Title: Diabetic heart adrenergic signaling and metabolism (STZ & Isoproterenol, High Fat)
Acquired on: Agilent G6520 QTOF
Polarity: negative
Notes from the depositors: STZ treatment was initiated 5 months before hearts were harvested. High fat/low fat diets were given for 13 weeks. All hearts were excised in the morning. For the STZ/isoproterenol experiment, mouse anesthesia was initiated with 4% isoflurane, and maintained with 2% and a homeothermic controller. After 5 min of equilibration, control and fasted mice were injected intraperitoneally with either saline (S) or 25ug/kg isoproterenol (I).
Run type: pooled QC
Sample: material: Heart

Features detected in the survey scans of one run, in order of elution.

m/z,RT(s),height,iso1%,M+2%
835.512,371,9.4e2,-,-
886.517,371,8.4e2,-,-
687.526,371,8.3e2,-,-
198.065,372,2.3e3,-,-
155.101,372,1.8e3,-,-
380.076,373,9.8e2,-,-
262.120,373,9.3e2,-,-
221.063,374,1.7e3,-,-
92.924,374,1.1e3,-,-
739.515,374,9.1e2,-,-
906.560,376,2.3e3,65,-
900.481,376,1.2e3,-,-
443.123,376,8.6e2,-,-
869.538,377,2.7e3,-,-
160.092,378,1.8e3,-,-
380.079,378,1.4e3,-,-
919.590,378,8.9e2,-,-
159.096,379,2.1e3,-,-
147.079,379,1.9e3,-,-
465.142,379,1.0e3,-,-
381.085,380,9.6e2,-,-
110.972,381,1.9e3,-,-
249.137,382,2.6e3,-,-
762.541,382,1.3e3,-,-
777.483,383,1.0e3,-,-
780.524,384,1.2e3,-,-
540.176,384,9.1e2,-,-
919.597,384,8.9e2,-,-
722.480,385,1.3e3,-,-
221.112,385,1.0e3,-,-
286.091,386,9.4e2,-,-
287.213,387,1.0e3,-,-
558.449,387,1.0e3,-,-
343.114,388,2.2e3,-,-
177.084,388,1.1e3,-,-
241.204,388,1.0e3,-,-
328.224,388,9.7e2,-,-
185.110,388,8.3e2,-,-
760.470,389,2.3e3,-,-
599.215,389,2.1e3,-,-
243.039,389,1.8e3,-,-
682.572,389,9.9e2,-,-
57.033,389,8.9e2,-,-
789.516,390,1.1e3,-,-
895.578,391,1.2e3,-,-
777.495,391,8.9e2,-,-
329.237,392,1.4e3,-,-
465.144,392,9.8e2,-,-
738.514,392,9.0e2,-,-
222.094,392,9.0e2,-,-
378.078,393,2.6e3,-,-
764.537,393,9.7e2,-,-
359.104,393,9.5e2,-,-
359.108,394,1.1e3,-,-
722.470,396,1.6e3,-,-
882.533,396,8.5e2,-,-
772.502,397,8.5e2,-,-
137.018,398,1.7e3,-,-
911.594,398,1.4e3,-,-
442.123,398,8.2e2,-,-
885.516,399,2.9e3,-,-
173.106,399,2.9e3,-,-
215.025,399,1.2e3,-,-
799.523,399,1.0e3,-,-
201.107,400,1.0e3,-,-
764.529,400,8.8e2,-,-
721.467,401,2.5e3,-,-
309.211,402,1.6e3,-,-
682.573,402,1.2e3,-,-
854.491,402,1.1e3,-,-
877.563,402,1.0e3,-,-
810.498,402,9.2e2,-,-
642.529,402,8.8e2,-,-
749.487,403,1.4e3,-,-
238.018,403,1.0e3,-,-
328.225,403,9.6e2,-,-
684.578,403,9.1e2,-,-
753.446,403,8.9e2,-,-
658.555,403,8.8e2,43,-
761.528,404,2.7e3,-,-
806.532,404,1.2e3,-,-
751.454,404,8.8e2,-,-
600.218,405,1.1e3,-,-
381.357,405,9.4e2,-,-
825.517,406,3.3e3,-,-
268.068,406,1.2e3,-,-
846.558,406,1.0e3,-,-
874.467,406,9.9e2,-,-
786.730,406,8.3e2,-,-
171.097,407,4.5e3,13,-
880.497,407,9.6e2,-,-
329.232,408,1.8e3,-,-
877.572,408,1.4e3,-,-
465.146,408,9.5e2,-,-
739.515,408,8.7e2,-,-
860.513,408,3.7e3,-,-
780.528,408,2.4e3,52,-
762.524,409,1.5e3,-,-
810.509,409,8.6e2,-,-
874.566,410,1.2e3,-,-
812.514,411,1.8e3,58,-
722.465,411,1.6e3,47,-
895.575,411,1.3e3,-,-
208.019,411,9.0e2,-,-
846.572,412,1.5e3,-,-
838.532,412,1.2e3,-,-
146.019,413,9.8e2,-,-
753.454,413,8.9e2,-,-
870.563,414,2.2e3,-,-
341.161,414,9.3e2,-,-
292.062,415,1.7e3,-,-
173.086,415,1.6e3,-,-
620.580,415,1.2e3,-,-
875.557,415,1.0e3,-,-
645.284,417,2.8e3,37,25
861.518,417,1.4e3,-,-
826.526,418,4.2e3,-,-
877.562,418,1.2e3,81,-
727.438,418,1.0e3,-,-
695.445,419,1.5e3,-,-
846.555,419,1.2e3,-,-
163.034,419,1.1e3,-,-
711.921,419,1.0e3,-,-
242.071,420,2.6e3,-,-
961.601,422,9.5e2,72,-
331.249,422,8.4e2,-,-
753.446,423,9.4e2,65,-
851.554,425,3.6e3,-,-
157.116,425,1.3e3,-,-
465.148,425,1.0e3,-,-
271.092,426,1.4e3,-,-
129.086,427,1.9e3,-,-
874.551,427,1.6e3,-,-
316.106,427,1.3e3,-,-
595.270,427,1.2e3,-,-
145.081,428,2.8e3,-,-
834.500,428,2.5e3,-,-
827.527,428,2.2e3,-,-
187.092,428,1.3e3,-,-
120.034,428,1.2e3,-,-
146.021,428,9.7e2,-,-
202.042,429,1.8e3,-,-
874.562,429,1.5e3,66,-
782.534,429,9.0e2,-,-
727.469,429,8.2e2,-,-
238.017,430,2.2e3,-,-
171.000,430,1.5e3,-,-
870.551,430,1.4e3,-,-
341.163,430,1.1e3,-,-
750.505,430,8.9e2,-,-
830.481,431,1.6e3,-,-
856.500,431,1.0e3,-,-
835.510,432,1.0e3,-,-
181.063,433,4.0e3,-,-
285.090,434,2.9e3,-,-
146.018,434,1.0e3,-,-
359.104,435,1.0e3,-,-
858.511,436,1.0e3,-,-
163.035,437,1.1e3,-,-
443.122,438,1.1e3,-,-
289.053,438,9.2e2,-,-
835.499,439,1.0e3,-,-
465.148,439,9.8e2,-,-
852.550,440,3.4e3,53,-
356.209,440,2.6e3,26,-
601.307,440,2.0e3,30,-
876.545,440,1.4e3,-,-
822.539,440,1.2e3,-,-
657.257,440,1.0e3,-,-
678.233,440,8.8e2,-,-
154.941,441,1.6e3,-,-
641.253,441,1.4e3,34,-
856.517,441,1.1e3,-,-
730.469,441,9.6e2,-,-
172.951,442,2.0e3,-,-
289.048,442,1.0e3,-,-
855.534,443,1.1e3,-,-
620.576,443,8.6e2,-,-
677.229,444,2.8e3,-,-
139.979,444,2.4e3,-,-
679.229,444,1.2e3,-,-
813.506,445,8.9e2,-,-
813.514,446,1.0e3,-,-
887.594,447,1.2e3,-,-
184.004,448,2.5e3,-,-
699.470,448,1.3e3,-,-
194.042,448,8.3e2,-,-
329.234,449,1.8e3,-,-
882.521,449,8.6e2,-,-
275.097,449,8.5e2,-,-
829.532,449,8.3e2,-,-
407.145,450,1.3e3,-,-
742.518,451,3.2e3,-,-
756.530,451,3.2e3,-,-
176.038,451,1.5e3,-,-
185.108,451,8.9e2,-,-
835.504,451,8.3e2,-,-
876.554,452,1.1e3,-,-
727.496,452,8.9e2,-,-
598.291,453,1.3e3,-,-
620.582,453,1.2e3,-,-
479.162,453,1.1e3,-,-
854.533,454,1.7e3,-,-
822.546,454,1.3e3,-,-
814.520,455,1.5e3,48,-
697.463,456,4.7e3,62,-
597.286,456,3.8e3,-,-
845.551,456,3.6e3,-,-
130.055,456,2.9e3,-,-
671.449,456,2.1e3,-,-
157.081,456,1.4e3,-,-
284.258,456,1.3e3,-,-
726.487,456,1.1e3,-,-
693.430,456,1.1e3,-,-
157.113,456,9.9e2,-,-
622.280,456,9.4e2,-,-
248.964,456,9.1e2,-,-
764.504,456,8.5e2,-,-
789.514,457,2.0e3,-,-
761.518,457,1.3e3,-,-
855.527,457,1.0e3,-,-
757.530,458,1.7e3,-,-
725.471,458,8.2e2,-,-
211.072,459,2.1e3,-,-
173.094,459,1.6e3,-,-
672.454,459,1.0e3,-,-
146.021,459,9.7e2,-,-
743.519,460,1.7e3,-,-
171.129,460,1.1e3,-,-
93.031,462,1.8e3,-,-
846.567,462,1.7e3,-,-
796.517,462,1.3e3,-,-
286.091,462,8.4e2,-,-
825.553,463,1.4e3,-,-
465.146,463,1.0e3,-,-
764.520,463,9.1e2,-,-
220.111,463,8.7e2,-,-
762.492,464,3.2e3,53,-
828.532,464,1.7e3,-,-
800.524,464,1.7e3,-,-
782.542,465,1.4e3,-,-
876.543,465,9.5e2,-,-
130.058,466,2.1e3,-,-
854.537,466,1.5e3,-,-
806.513,466,9.7e2,-,-
760.478,466,9.1e2,-,-
225.086,466,8.5e2,-,-
483.104,467,2.5e3,-,-
173.105,467,2.2e3,-,-
878.566,467,2.1e3,63,-
359.107,467,1.0e3,-,-
802.534,468,1.7e3,-,-
374.166,468,9.2e2,-,-
165.048,469,2.0e3,-,-
723.477,469,1.9e3,-,-
768.524,470,3.0e3,37,-
571.274,470,2.5e3,41,-
451.242,470,9.6e2,-,-
142.047,470,8.8e2,-,-
876.530,470,8.3e2,-,-
871.517,471,2.1e3,59,-
777.532,471,1.2e3,-,-
801.525,471,9.3e2,-,-
880.552,472,1.5e3,-,-
289.050,473,9.5e2,-,-
329.238,474,1.4e3,-,-
724.484,475,1.2e3,-,-
136.002,475,1.1e3,-,-
149.055,476,3.5e3,-,-
407.214,476,1.3e3,-,-
693.432,476,1.2e3,52,-
134.055,476,1.1e3,-,-
1159.962,476,1.1e3,-,-
858.515,476,9.9e2,-,-
597.512,477,1.8e3,-,-
804.534,477,9.3e2,-,-
892.573,477,8.4e2,-,-
599.217,478,2.2e3,-,-
172.093,479,1.5e3,-,-
176.038,479,1.3e3,-,-
116.958,479,9.6e2,-,-
642.542,479,8.8e2,-,-
599.222,480,1.8e3,-,-
154.941,480,1.4e3,-,-
395.378,480,8.8e2,-,-
309.265,480,8.7e2,-,-
870.554,481,1.0e3,-,-
598.497,481,9.0e2,-,-
827.542,482,1.7e3,-,-
772.502,482,1.3e3,-,-
750.514,482,9.3e2,-,-
776.528,483,4.5e3,-,-
806.510,483,1.0e3,-,-
157.079,484,8.6e2,-,-
539.124,485,1.7e3,-,-
277.208,486,2.2e3,-,-
289.045,486,1.0e3,-,-
157.116,486,1.0e3,-,-
1121.991,486,8.6e2,-,-
285.094,487,2.6e3,-,-
443.120,487,1.8e3,-,-
600.220,487,1.2e3,-,-
122.963,487,1.0e3,-,-
832.492,488,3.2e3,-,-
343.164,488,2.2e3,-,-
363.191,488,1.5e3,-,-
289.049,488,8.7e2,-,-
515.272,489,2.1e3,-,-
801.527,489,8.5e2,-,-
330.954,490,1.0e3,-,-
596.510,491,4.4e3,-,-
183.956,491,2.9e3,-,-
807.493,491,1.0e3,51,-
328.953,493,2.1e3,-,-
537.493,494,4.0e3,26,-
319.165,494,1.7e3,-,-
309.213,494,1.4e3,24,-
871.523,494,9.8e2,-,-
182.041,495,2.5e3,-,-
635.194,495,1.2e3,-,-
854.558,495,9.5e2,-,-
206.042,495,8.9e2,-,-
267.062,495,8.8e2,-,-
682.572,495,8.7e2,-,-
575.468,496,2.4e3,-,-
580.956,496,1.4e3,-,-
882.550,497,4.5e3,-,-
907.561,497,4.4e3,-,-
564.982,497,3.5e3,19,28
599.483,497,1.1e3,-,-
562.502,497,1.1e3,-,-
475.946,497,9.1e2,-,-
806.486,498,1.9e3,48,-
329.229,498,1.8e3,-,-
711.960,498,1.1e3,-,-
227.192,498,1.1e3,-,-
165.047,498,8.8e2,-,-
410.116,499,2.5e3,25,-
433.964,499,1.4e3,-,-
288.966,499,1.3e3,-,-
408.140,499,9.8e2,-,-
401.938,499,9.5e2,-,-
965.976,500,1.8e3,-,-
544.002,500,1.5e3,-,-
211.125,500,1.5e3,-,-
689.995,500,9.5e2,-,-
830.981,500,8.6e2,-,-
558.974,501,2.3e3,-,-
916.570,501,9.0e2,-,-
145.983,501,8.3e2,-,-
421.214,502,2.2e3,-,-
419.982,502,1.8e3,-,-
629.163,502,1.3e3,-,-
815.006,503,2.3e3,23,44
419.985,503,2.0e3,-,-
1006.560,503,1.4e3,50,-
1032.542,503,1.3e3,-,-
600.480,503,9.8e2,-,-
810.992,503,8.6e2,-,-
598.484,504,2.3e3,-,-
908.565,504,2.3e3,-,-
883.549,504,1.9e3,42,-
808.997,504,1.8e3,-,-
236.085,504,1.1e3,-,-
538.990,504,1.1e3,-,-
1065.030,504,1.1e3,-,-
630.161,504,9.0e2,-,-
905.546,504,8.9e2,-,-
180.028,505,3.3e3,-,-
536.993,505,3.3e3,-,-
931.560,505,2.9e3,57,41
275.141,505,1.6e3,-,-
915.561,506,1.5e3,-,-
917.574,506,1.0e3,-,-
391.274,507,1.6e3,-,-
957.574,507,1.2e3,-,-
1159.963,507,9.8e2,-,-
130.083,507,8.2e2,-,-
237.083,508,3.7e3,-,-
787.016,508,2.2e3,-,-
408.136,508,1.2e3,-,-
184.091,508,9.5e2,-,-
660.141,508,9.5e2,-,-
1131.578,508,8.8e2,68,-
919.037,509,1.5e3,-,-
913.544,509,1.3e3,-,-
390.159,509,1.1e3,-,-
347.160,509,9.5e2,-,-
934.005,509,8.3e2,-,-
662.003,509,8.3e2,-,-
789.012,510,9.4e2,-,-
889.548,511,1.6e3,49,-
1131.570,511,9.3e2,-,-
423.084,512,4.0e3,-,-
899.535,512,2.6e3,-,-
790.506,512,1.6e3,-,-
699.466,512,1.5e3,47,-
202.102,512,1.4e3,-,-
422.086,512,1.2e3,-,-
1072.588,512,9.8e2,-,-
